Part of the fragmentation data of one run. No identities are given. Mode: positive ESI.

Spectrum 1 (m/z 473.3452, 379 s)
LESS ABUNDANT (5-30%): m/z 305.1566; 331.2337; 403.1994; 442.0821; 399.2366; 416.2671; 436.9413; 128.9573; 395.2023; 293.8737; 202.1628; 433.1842; 253.8192; 321.1507; 94.9712; 158.0992; 167.0029
ABUNDANT (30-100%): m/z 473.3439

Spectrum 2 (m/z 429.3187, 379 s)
LESS ABUNDANT (5-30%): m/z 177.9966; 337.8666; 139.8770; 224.8690; 311.2919; 370.0816; 416.8862; 283.9044; 179.0018; 334.8624; 161.0964; 181.2028; 226.9512; 333.8834; 427.2749; 203.1062; 316.1871
ABUNDANT (30-100%): m/z 429.3169

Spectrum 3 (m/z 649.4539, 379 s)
LESS ABUNDANT (5-30%): m/z 133.0831; 301.1500; 163.1365; 553.0395; 373.2433; 123.1189; 242.9165; 434.1956; 224.9407; 203.1091; 647.3953; 647.4460; 399.8692; 548.3500; 226.9452; 352.8424; 512.7109
ABUNDANT (30-100%): m/z 649.4442

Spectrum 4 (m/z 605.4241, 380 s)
LESS ABUNDANT (5-30%): m/z 117.0838; 252.8530; 319.2061; 201.0803; 397.2268; 404.7757; 337.1024; 471.0492; 493.0859; 434.7307; 496.0161; 234.1893; 446.9878; 567.0854; 256.8757; 294.2184; 226.9152
ABUNDANT (30-100%): m/z 605.4205

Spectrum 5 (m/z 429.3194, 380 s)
LESS ABUNDANT (5-30%): m/z 394.3245; 288.9877; 211.1033; 337.8558; 174.1303; 339.2731; 123.1167; 211.1351; 379.2662; 287.9499; 93.0914; 230.8963; 145.0463; 381.2146; 132.9822; 385.8609; 341.2520
ABUNDANT (30-100%): m/z 429.3153

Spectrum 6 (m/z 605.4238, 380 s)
LESS ABUNDANT (5-30%): m/z 309.2184; 275.0736; 143.1016; 123.1123; 437.2494; 244.0937; 451.7726; 254.9081; 172.0720; 349.0802; 323.2014; 364.2275; 392.7491; 327.2215; 381.7083; 166.1168; 313.2001
ABUNDANT (30-100%): m/z 605.4172

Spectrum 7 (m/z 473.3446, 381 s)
ABUNDANT (30-100%): m/z 137.0316; 388.8027; 234.1894; 323.9927; 219.1780; 225.8761; 158.9839; 416.2039; 365.8666; 224.9199; 377.7870; 360.7980; 279.0292; 374.8217; 456.3701; 209.1212; 311.2834; 391.9015

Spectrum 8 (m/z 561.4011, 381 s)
LESS ABUNDANT (5-30%): m/z 254.8859; 149.0188; 381.4400; 471.0925; 158.9613; 371.3118; 344.1555; 390.1579; 117.0644; 235.1315; 372.7514; 174.9876; 427.2643; 382.9692; 434.1625; 444.7688; 559.0378
ABUNDANT (30-100%): m/z 561.3953

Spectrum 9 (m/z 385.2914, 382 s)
LESS ABUNDANT (5-30%): m/z 283.2910; 256.1489; 120.0835; 311.2777; 119.8568; 245.9349; 170.0960; 268.1817; 271.1593; 298.8661; 95.0799; 196.8467; 226.2801; 141.0707; 169.1033; 301.1379; 202.1769
ABUNDANT (30-100%): m/z 385.2887

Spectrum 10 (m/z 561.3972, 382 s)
LESS ABUNDANT (5-30%): m/z 354.9167; 240.9259; 74.9294; 357.2416; 532.2872; 451.0705; 379.8745; 262.8660; 288.9132; 558.7130; 294.1775; 521.3824; 265.0002; 456.4125; 487.3351; 339.4087; 343.8933
ABUNDANT (30-100%): m/z 561.3941

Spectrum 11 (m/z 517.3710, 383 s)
LESS ABUNDANT (5-30%): m/z 175.9684; 144.0651; 184.8866; 470.4016; 166.1707; 473.7921; 162.0326; 325.7578; 414.0262; 276.0946; 387.0074; 320.0745; 497.3293; 248.1123; 257.0321; 477.3035; 198.0606
ABUNDANT (30-100%): m/z 517.3659

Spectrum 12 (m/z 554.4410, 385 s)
LESS ABUNDANT (5-30%): m/z 102.0929; 284.2679; 115.0391; 422.4046; 551.3370; 283.1821; 96.0840; 263.1920; 101.0394; 146.9944; 416.7195; 319.9106; 386.7605; 543.9961
ABUNDANT (30-100%): m/z 340.3172; 283.2610; 341.3246; 123.1139

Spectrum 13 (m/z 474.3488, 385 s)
ABUNDANT (30-100%): m/z 474.3445; 122.0919; 466.9628; 123.1167; 129.0523; 242.1756; 369.3505; 325.3913; 463.7383; 199.0168; 377.1565; 258.1948; 396.9729; 418.2527; 471.3429; 268.9057; 370.1389; 407.1818

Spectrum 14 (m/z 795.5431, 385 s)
LESS ABUNDANT (5-30%): m/z 351.2253; 612.2926; 184.9407; 519.7882; 343.2144; 565.1484; 632.1914; 681.8485; 478.8612; 767.3146; 415.2338; 789.0402; 536.8658; 733.3289; 301.1309; 107.9687; 401.7858
ABUNDANT (30-100%): m/z 795.5399

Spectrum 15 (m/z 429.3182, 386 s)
LESS ABUNDANT (5-30%): m/z 230.9294; 406.7522; 158.9663; 186.1091; 366.0872; 171.1073; 194.9884; 102.1006; 228.1672; 348.2178; 417.3251; 388.3004; 376.2293; 379.6887; 92.0725; 395.2062; 337.2011
ABUNDANT (30-100%): m/z 429.3178

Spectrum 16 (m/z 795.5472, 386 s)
LESS ABUNDANT (5-30%): m/z 483.8218; 275.7374; 487.1680; 381.1872; 349.1618; 784.1223; 793.5305; 493.7269; 715.0218; 588.0162; 667.7440; 383.2262; 420.1640; 133.0808; 133.9778; 369.1899; 612.4995
ABUNDANT (30-100%): m/z 795.5388

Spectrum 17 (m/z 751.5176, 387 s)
LESS ABUNDANT (5-30%): m/z 247.9240; 415.5096; 117.0881; 468.7322; 518.0925; 479.2925; 311.3008; 527.1243; 614.7182; 368.3452; 461.2685; 173.0812; 413.2569; 542.7712; 469.3098; 521.0914; 361.7890
ABUNDANT (30-100%): m/z 751.5168

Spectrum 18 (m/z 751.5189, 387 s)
LESS ABUNDANT (5-30%): m/z 307.1464; 551.0194; 220.9241; 253.8510; 511.6930; 123.1101; 428.8703; 584.5658; 675.7556; 349.1657; 416.8822; 439.8545; 628.4988; 714.5059; 288.9133; 486.1100; 616.8274
ABUNDANT (30-100%): m/z 751.5171

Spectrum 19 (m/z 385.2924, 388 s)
LESS ABUNDANT (5-30%): m/z 215.0516; 282.1666; 259.9730; 140.8935; 254.1618; 116.1040; 347.2678; 94.0406; 181.0609; 345.1938; 184.1188; 121.0999; 233.0789; 331.2048; 101.9438; 141.8614; 302.8362
ABUNDANT (30-100%): m/z 385.2895

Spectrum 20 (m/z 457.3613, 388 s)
LESS ABUNDANT (5-30%): m/z 303.1853; 329.1983; 302.1881; 191.0591; 182.0961; 346.2361; 417.3212; 357.2416; 343.2137; 321.0652; 158.0798; 195.0691; 195.9458; 330.2059; 234.1011
ABUNDANT (30-100%): m/z 457.3578; 415.3122; 345.2335

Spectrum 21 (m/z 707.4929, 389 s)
LOW ABUNDANCE (0-5%): m/z 504.0140; 527.2982; 616.0515; 301.0170; 341.2704; 663.4770; 465.7680; 299.1208; 345.2197; 536.7416; 351.1135; 377.1721; 195.1692; 394.8859; 661.4535; 129.9878; 134.0585
ABUNDANT (30-100%): m/z 707.4900

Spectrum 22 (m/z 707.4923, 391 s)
LESS ABUNDANT (5-30%): m/z 433.6941; 350.1856; 390.3035; 490.4335; 579.6294; 250.8915; 260.9882; 223.0938; 416.7117; 297.2340; 185.8840; 447.2111; 484.9655; 681.1320; 702.5803; 705.5000; 107.9668
ABUNDANT (30-100%): m/z 707.4866

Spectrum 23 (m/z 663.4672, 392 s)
LOW ABUNDANCE (0-5%): m/z 582.1575; 373.1974; 310.2133; 442.4088; 576.4950; 622.4361; 158.9589; 418.4606; 327.0753; 635.8404; 374.7293; 578.6523; 329.2409; 551.3046; 309.1905
LESS ABUNDANT (5-30%): m/z 377.1635; 265.9635
ABUNDANT (30-100%): m/z 663.4625

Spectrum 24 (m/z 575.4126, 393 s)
LOW ABUNDANCE (0-5%): m/z 290.2104; 405.2204; 370.2119; 396.8065; 563.4371; 303.1549; 393.2107; 322.7221; 44.9686; 400.9446; 284.1695; 307.1708; 315.1369; 503.3172; 293.1781; 332.8041; 273.1294
ABUNDANT (30-100%): m/z 575.4118

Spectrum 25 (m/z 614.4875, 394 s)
ABUNDANT (30-100%): m/z 368.3317; 337.1171; 112.0626; 101.0235; 397.8102; 317.1683; 244.2181; 309.1974; 311.2939; 319.1138; 572.3256; 484.8689; 531.3554; 329.1397; 278.1987; 385.1809; 404.1193; 283.2710

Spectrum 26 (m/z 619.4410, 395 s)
LESS ABUNDANT (5-30%): m/z 440.1216; 258.2013; 402.0932; 302.9193; 357.2115; 538.4075; 184.8839; 311.2587; 193.0616; 396.2278; 528.2218; 504.3715; 564.3445; 449.9046; 511.9946; 166.8487; 284.8442
ABUNDANT (30-100%): m/z 619.4330

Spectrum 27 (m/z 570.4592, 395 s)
ABUNDANT (30-100%): m/z 133.0863; 368.3532; 369.3524; 237.9171; 431.0824; 354.3208; 123.1156; 329.8514; 431.3428; 111.0828; 503.2814; 542.8178; 305.2413; 309.2044; 149.1354; 162.9053; 321.1721; 328.3133

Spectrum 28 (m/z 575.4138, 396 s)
LESS ABUNDANT (5-30%): m/z 193.1419; 241.1145; 511.1709; 66.9591; 398.9107; 315.1970; 389.3288; 361.1662; 277.2898; 451.8445; 301.1345; 573.3641; 468.4050; 304.8589; 315.2288; 358.1375; 514.3890
ABUNDANT (30-100%): m/z 575.4086

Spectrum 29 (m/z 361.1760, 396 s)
LESS ABUNDANT (5-30%): m/z 212.1369
ABUNDANT (30-100%): m/z 133.0630; 169.8755; 189.1239; 301.1103; 154.0981; 348.7196; 118.9650; 149.0236; 164.9695; 156.8878; 149.0908; 168.0051; 341.2116; 134.0631; 105.0683; 328.1691; 278.1688

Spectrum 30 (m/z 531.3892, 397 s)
LESS ABUNDANT (5-30%): m/z 393.2421; 429.3360; 204.9029; 358.2278; 231.0595; 265.9730; 105.0009; 483.2922; 349.1971; 264.1033; 288.9639; 435.8186; 337.8849; 490.3141; 514.8221; 286.8835; 394.9174
ABUNDANT (30-100%): m/z 531.3857

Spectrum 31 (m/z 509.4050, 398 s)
LESS ABUNDANT (5-30%): m/z 353.3472; 507.3326; 161.1267; 242.1251; 366.7502; 391.9052; 276.2830; 321.2184; 465.0765; 137.1317; 192.9233; 487.3349; 192.9869; 168.8884; 198.0885; 328.8579
ABUNDANT (30-100%): m/z 121.0624; 446.3315

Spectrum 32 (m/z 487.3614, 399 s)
LOW ABUNDANCE (0-5%): m/z 106.0497; 305.1636; 415.7649; 201.8146; 100.0395; 243.1272; 259.2383; 128.9572; 149.1376; 301.2654; 355.2876; 242.1135; 137.1269
LESS ABUNDANT (5-30%): m/z 366.3993; 262.9077; 484.7062; 443.2710
ABUNDANT (30-100%): m/z 487.3584

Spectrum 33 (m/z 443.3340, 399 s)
LOW ABUNDANCE (0-5%): m/z 259.8379; 338.2030; 340.3073; 299.8299; 154.8376; 413.7179
LESS ABUNDANT (5-30%): m/z 261.1283; 107.0832; 186.7884; 91.0535; 419.0180; 234.9970; 123.1168; 95.0856; 232.1346; 298.2020; 440.1420
ABUNDANT (30-100%): m/z 443.3328

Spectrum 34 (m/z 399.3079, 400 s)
LESS ABUNDANT (5-30%): m/z 263.1789; 280.1471; 397.3574; 122.1050; 227.1713; 163.1414; 217.1038; 184.8837; 186.1253; 176.9967; 385.3250; 397.2740; 294.7988; 172.9554; 218.1241; 279.2184; 135.1159
ABUNDANT (30-100%): m/z 399.3041

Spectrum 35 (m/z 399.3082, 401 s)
LESS ABUNDANT (5-30%): m/z 155.9715; 107.9955; 123.1121; 229.1662; 198.1219; 143.0800; 273.1324; 218.1133; 259.8411; 293.1982; 308.8017; 137.8855; 241.8719; 313.3089; 217.1081; 397.4089; 146.0594
ABUNDANT (30-100%): m/z 399.3078

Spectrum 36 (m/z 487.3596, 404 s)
LESS ABUNDANT (5-30%): m/z 345.2194; 257.2233; 154.9664; 287.8753; 304.8100; 133.0349; 464.1925; 469.4821; 419.0629; 373.3123; 275.0469; 132.9568; 316.7534; 441.3037; 314.2786; 438.8903; 247.0128
ABUNDANT (30-100%): m/z 487.3544

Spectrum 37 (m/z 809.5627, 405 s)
LESS ABUNDANT (5-30%): m/z 397.9131; 280.1039; 369.2279; 746.2833; 344.3250; 481.3337; 568.7831; 358.3180; 522.8555; 485.1753; 547.0734; 391.2237; 629.0322; 635.2626; 325.2188; 244.8902
ABUNDANT (30-100%): m/z 809.5583; 148.1113

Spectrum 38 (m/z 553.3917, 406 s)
ABUNDANT (30-100%): m/z 283.1294; 313.1790; 312.9642; 454.7962; 158.9689; 250.1480; 283.1572; 314.1818; 333.1965; 135.9642; 357.1476; 359.1440; 327.0164; 489.7241; 95.0838; 266.1615; 284.1561; 342.9013

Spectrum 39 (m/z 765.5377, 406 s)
LESS ABUNDANT (5-30%): m/z 413.2612; 113.0593; 304.1261; 740.3368; 275.1892; 327.2252; 292.9703; 301.1587; 374.2902; 665.1547; 763.9899; 226.9513; 458.8482; 507.3800; 513.8024; 549.3342; 707.4635
ABUNDANT (30-100%): m/z 765.5298

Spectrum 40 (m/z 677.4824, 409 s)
LOW ABUNDANCE (0-5%): m/z 491.7037; 226.9513; 457.8680; 195.7898; 605.2508; 674.4214; 129.9901; 149.9947; 307.1115; 554.0793; 593.5946; 366.1522; 606.0051; 544.7115; 107.9667; 350.1520; 388.2143
ABUNDANT (30-100%): m/z 677.4809

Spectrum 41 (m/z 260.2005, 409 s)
ABUNDANT (30-100%): m/z 244.1678; 245.1706; 234.2382; 132.0794; 134.0885; 234.1102; 230.1438; 215.1304; 246.1192; 168.1702; 58.8965; 229.1454; 247.1413; 140.9597; 246.1660; 230.1649; 258.1822; 186.1201

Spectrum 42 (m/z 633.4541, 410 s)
LOW ABUNDANCE (0-5%): m/z 543.2722; 602.1060; 234.8965; 424.8443; 571.7303; 586.6801; 518.1831; 178.0683; 397.2783; 437.2429; 177.1140; 360.8885; 554.0977; 358.7592
LESS ABUNDANT (5-30%): m/z 409.1361; 630.9359; 256.9778
ABUNDANT (30-100%): m/z 633.4528

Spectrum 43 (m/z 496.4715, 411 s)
ABUNDANT (30-100%): m/z 397.3846; 121.0954; 339.3321; 477.9514; 440.4013; 479.3884; 407.0814; 65.9208; 356.3515; 476.0387; 323.1083; 219.0041; 239.1681; 478.4214; 81.9398; 494.3551; 186.1308; 396.3895

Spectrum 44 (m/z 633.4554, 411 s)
LOW ABUNDANCE (0-5%): m/z 437.2282; 437.2514; 321.9784; 281.8353; 384.3098; 271.8608; 219.0922; 226.8580; 393.0878; 417.9390; 199.0363; 505.7038; 620.0439; 623.8063; 222.9389; 231.1833; 158.9665
ABUNDANT (30-100%): m/z 633.4526

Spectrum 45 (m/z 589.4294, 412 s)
LESS ABUNDANT (5-30%): m/z 469.3137; 528.7108; 587.0315; 103.0399; 414.9901; 575.1615; 587.4432; 394.2252; 487.3214; 303.1615; 462.9753; 494.7088; 350.1255; 301.1375; 252.8717; 551.4206; 297.2301
ABUNDANT (30-100%): m/z 589.4230

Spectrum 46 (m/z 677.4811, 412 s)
ABUNDANT (30-100%): m/z 414.7549; 427.2760; 457.4756; 143.9766; 184.8897; 336.2329; 312.1614; 341.2736; 137.1176; 511.2377; 243.1583; 675.2944; 333.2832; 644.4102; 309.1970; 421.3026; 592.4450; 342.7902

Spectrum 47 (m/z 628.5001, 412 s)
ABUNDANT (30-100%): m/z 374.6671; 180.9187; 163.0067; 591.4523; 110.9736; 133.0847; 589.4017; 235.9101; 159.0741; 399.7613; 484.7412; 448.2295; 612.3364; 252.1348; 336.1563; 625.3932; 357.1922; 437.2405

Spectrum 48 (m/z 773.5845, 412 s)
LESS ABUNDANT (5-30%): m/z 203.1458; 129.9786; 658.3082; 269.2548; 453.2821; 180.0417; 186.9190; 511.3545; 553.3994; 189.1160; 291.8739; 534.9763; 264.1031; 443.1955; 465.8705; 509.3268
ABUNDANT (30-100%): m/z 219.1741; 773.5891

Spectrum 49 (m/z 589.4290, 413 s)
LOW ABUNDANCE (0-5%): m/z 387.2496; 369.0481; 122.0983; 393.2003; 437.1489; 355.7567; 332.0525; 585.8651; 519.1799; 271.1590; 353.2160; 243.1117; 318.0795; 330.1837; 175.0321; 280.2237; 293.1504
ABUNDANT (30-100%): m/z 589.4267

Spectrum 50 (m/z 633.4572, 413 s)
LESS ABUNDANT (5-30%): m/z 553.2121; 108.0824; 459.0308; 494.0847; 631.4054; 371.1809; 313.1700; 115.0530; 158.9611; 431.2472; 175.1269; 226.9542; 452.9573; 282.8654; 128.9549; 283.2472; 360.3250
ABUNDANT (30-100%): m/z 633.4537

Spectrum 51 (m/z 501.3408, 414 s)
ABUNDANT (30-100%): m/z 252.8844; 401.9770; 184.8945; 123.1188; 128.9527; 163.0956; 121.0953; 161.1266; 325.1325; 471.2776; 231.8102; 181.0981; 447.4082; 206.1125; 283.1266; 390.2950; 246.1813; 239.0140

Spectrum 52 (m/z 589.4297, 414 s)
LESS ABUNDANT (5-30%): m/z 393.2181; 551.4580; 426.1988; 173.1308; 509.4212; 518.3095; 313.0624; 521.4590; 158.9611; 252.8116; 585.5858; 309.3860; 456.0081; 169.9453; 188.0992; 400.1475; 531.4603
ABUNDANT (30-100%): m/z 589.4258

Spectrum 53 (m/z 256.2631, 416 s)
LESS ABUNDANT (5-30%): m/z 212.2352; 174.0959; 173.1047; 102.0907; 172.1240; 200.2005; 171.1080; 198.9212; 207.8622; 239.1772; 46.9725; 185.0244; 201.1310; 228.2331; 158.1491; 184.1213; 130.1557
ABUNDANT (30-100%): m/z 256.2638

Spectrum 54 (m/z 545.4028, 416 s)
LOW ABUNDANCE (0-5%): m/z 205.9126; 401.1714; 273.1719; 289.1735; 290.0609; 428.0952; 290.1457; 517.8837; 383.8340; 484.2200; 526.5164; 384.7509
LESS ABUNDANT (5-30%): m/z 349.0165; 309.2076; 477.9336; 251.1497; 437.1781
ABUNDANT (30-100%): m/z 545.3995

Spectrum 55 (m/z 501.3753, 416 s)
LOW ABUNDANCE (0-5%): m/z 356.7749; 499.3668; 315.6915; 177.1610; 396.7069; 188.0009; 158.9652; 143.9575; 361.3346; 184.8810; 298.1505; 295.8112; 474.1338; 491.2486; 499.2346; 145.0965; 188.1401
ABUNDANT (30-100%): m/z 501.3742

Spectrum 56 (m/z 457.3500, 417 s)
LESS ABUNDANT (5-30%): m/z 147.0450; 234.1587; 123.1122; 436.3505; 267.1004; 430.2353; 324.9174; 123.0481; 97.0992; 153.1654; 229.1934; 249.1194; 296.1503; 455.3256; 256.0659; 325.6748; 109.0988
ABUNDANT (30-100%): m/z 457.3477

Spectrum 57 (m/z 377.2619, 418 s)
LESS ABUNDANT (5-30%): m/z 134.0163; 135.0221; 151.0401; 359.2471; 282.1061; 150.0530; 128.8307; 137.1107; 127.8251; 180.0898; 145.0789; 320.2416; 180.1619; 162.0375; 148.8680; 80.9626; 375.2299
ABUNDANT (30-100%): m/z 149.0407

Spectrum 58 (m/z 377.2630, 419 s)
LESS ABUNDANT (5-30%): m/z 142.1590; 247.1251; 143.0062; 75.9683; 308.2354; 375.2492; 255.2258; 91.0041; 117.0708; 134.0129; 178.0735; 105.0682; 143.1617; 198.1836; 257.1276; 115.0519
ABUNDANT (30-100%): m/z 149.0407; 150.0433

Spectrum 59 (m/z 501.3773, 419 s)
LESS ABUNDANT (5-30%): m/z 342.7350; 276.1936; 312.2917; 383.1559; 160.0748; 331.2066; 499.3845; 279.0423; 88.8693; 197.9875; 313.1858; 499.4705; 157.1021; 404.9476; 69.1031; 293.1574; 187.1532
ABUNDANT (30-100%): m/z 501.3710

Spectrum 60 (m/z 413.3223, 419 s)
LESS ABUNDANT (5-30%): m/z 244.7220; 373.1778; 294.2011; 73.0903; 63.8939; 268.0120; 337.2375; 135.9084; 208.8822; 191.1745; 369.3006; 297.1581; 411.3128; 313.1998; 110.1031; 224.0518; 184.8973
ABUNDANT (30-100%): m/z 413.3200

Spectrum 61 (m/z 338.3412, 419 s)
LESS ABUNDANT (5-30%): m/z 308.1201; 260.1718; 196.0933; 166.0704; 150.9639; 322.2429; 110.0948; 46.9738; 102.0422; 150.0868; 241.0988; 241.0648; 109.0967; 266.1839; 278.1818; 164.1039; 97.0639
ABUNDANT (30-100%): m/z 224.1289

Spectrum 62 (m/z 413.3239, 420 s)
LESS ABUNDANT (5-30%): m/z 116.9695; 302.0431; 134.0929; 353.1785; 379.1881; 239.1248; 106.0538; 183.0883; 99.0763; 161.1341; 175.1479; 372.1516; 130.9243; 268.1780; 256.1103; 152.0638; 173.1281
ABUNDANT (30-100%): m/z 413.3200

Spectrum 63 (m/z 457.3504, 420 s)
LESS ABUNDANT (5-30%): m/z 184.8863; 176.0130; 128.0704; 261.1243; 238.1102; 189.1597; 303.9452; 243.9068; 455.3718; 121.0931; 310.0234; 215.1768; 323.1723; 416.9588; 303.1822; 215.1272; 227.1668
ABUNDANT (30-100%): m/z 457.3448

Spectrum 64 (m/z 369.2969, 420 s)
LESS ABUNDANT (5-30%): m/z 174.1353; 216.1384; 212.1714; 173.0915; 148.0773; 323.2367; 338.1809; 101.0573; 162.1159; 166.1678
ABUNDANT (30-100%): m/z 369.2933; 364.6829; 133.1013; 230.1887; 120.0898; 97.0677; 189.0037; 296.1843

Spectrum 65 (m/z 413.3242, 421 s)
LESS ABUNDANT (5-30%): m/z 89.9609; 384.2591; 306.7311; 127.9826; 309.1481; 379.0720; 203.0692; 217.1991; 217.0965; 159.0013; 325.1649; 371.1541; 280.7738; 411.3853; 352.1545; 301.1134; 302.1505
ABUNDANT (30-100%): m/z 413.3201

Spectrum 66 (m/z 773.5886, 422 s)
LESS ABUNDANT (5-30%): m/z 215.1448; 133.0991; 305.1842; 541.6771; 690.3721; 185.8891; 392.1335; 194.9939; 226.9480; 134.9864; 453.2836; 717.6316; 496.3526; 714.3509; 248.1496
ABUNDANT (30-100%): m/z 773.5796; 220.1768; 219.1764

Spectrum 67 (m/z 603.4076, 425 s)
LESS ABUNDANT (5-30%): m/z 142.9397; 210.1240; 538.0426; 311.0480; 150.0678; 439.1992; 129.9901; 331.8752; 376.2178; 251.8665; 590.4997; 392.4729; 528.3589; 250.8914; 227.2001; 265.9633
ABUNDANT (30-100%): m/z 603.4125; 603.4011

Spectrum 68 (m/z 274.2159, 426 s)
LESS ABUNDANT (5-30%): m/z 243.1599; 229.1423; 259.1889; 121.9600; 134.1184; 160.1051; 230.1592; 152.8726; 186.1265; 260.1912; 217.1436; 168.1211; 201.1255; 230.1951; 156.9451; 245.1770
ABUNDANT (30-100%): m/z 258.1835; 274.2120

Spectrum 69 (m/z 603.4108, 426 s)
LESS ABUNDANT (5-30%): m/z 386.2089; 415.2197; 261.1553; 184.1107; 249.1793; 345.8264; 319.7932; 418.2039; 516.6303; 495.4179; 538.3797; 568.3611; 210.1269
ABUNDANT (30-100%): m/z 603.4056; 148.0848; 376.2565; 384.6810; 193.1086

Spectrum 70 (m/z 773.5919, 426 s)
LESS ABUNDANT (5-30%): m/z 131.1067; 163.1136; 220.1691; 305.1926; 309.8732; 322.1431; 335.1866; 510.8288; 537.4426; 203.1148; 313.1930; 771.5051; 269.2551; 247.1068; 241.0928; 303.1757
ABUNDANT (30-100%): m/z 219.1730; 773.5824

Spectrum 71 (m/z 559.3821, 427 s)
LESS ABUNDANT (5-30%): m/z 225.0393; 315.1899; 467.3115; 273.1163; 285.8092; 307.8584; 409.2651; 415.2259; 508.3263; 519.3212; 556.4149; 283.1873; 320.1849; 514.3754; 473.3503; 308.2427; 400.2475
ABUNDANT (30-100%): m/z 559.3797

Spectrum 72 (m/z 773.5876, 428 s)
ABUNDANT (30-100%): m/z 773.5795; 219.1736; 157.1023; 91.0916; 212.9930; 221.1863; 512.3776; 220.1758; 227.9509; 417.0896; 482.9075; 553.3674; 604.2229; 661.4075; 65.9434; 439.1785; 528.6978; 317.3492

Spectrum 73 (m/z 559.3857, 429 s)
ABUNDANT (30-100%): m/z 559.3787; 557.4214; 143.0920; 535.9577; 346.7930; 497.3645; 532.4064; 175.0639; 510.8422; 514.3854; 102.0584; 319.7967; 250.2580; 174.1250; 166.1295; 513.3600; 431.0781; 231.1049

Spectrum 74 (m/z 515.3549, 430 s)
LESS ABUNDANT (5-30%): m/z 383.1820; 513.3915; 262.1113; 212.1484; 291.1910; 133.1061; 384.8448; 423.4914; 447.2864; 269.2224; 379.2233; 228.8652; 408.0497; 185.1247; 113.8585; 420.7312
ABUNDANT (30-100%): m/z 515.3577; 143.0170

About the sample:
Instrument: maXis
Preparation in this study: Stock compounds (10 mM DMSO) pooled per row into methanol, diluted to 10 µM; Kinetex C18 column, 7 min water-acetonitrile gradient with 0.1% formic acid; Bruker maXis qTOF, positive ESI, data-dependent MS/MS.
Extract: methanol
Run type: standard
Dose: 10 µM
Data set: NIH Pharmacologically Active Library
MassIVE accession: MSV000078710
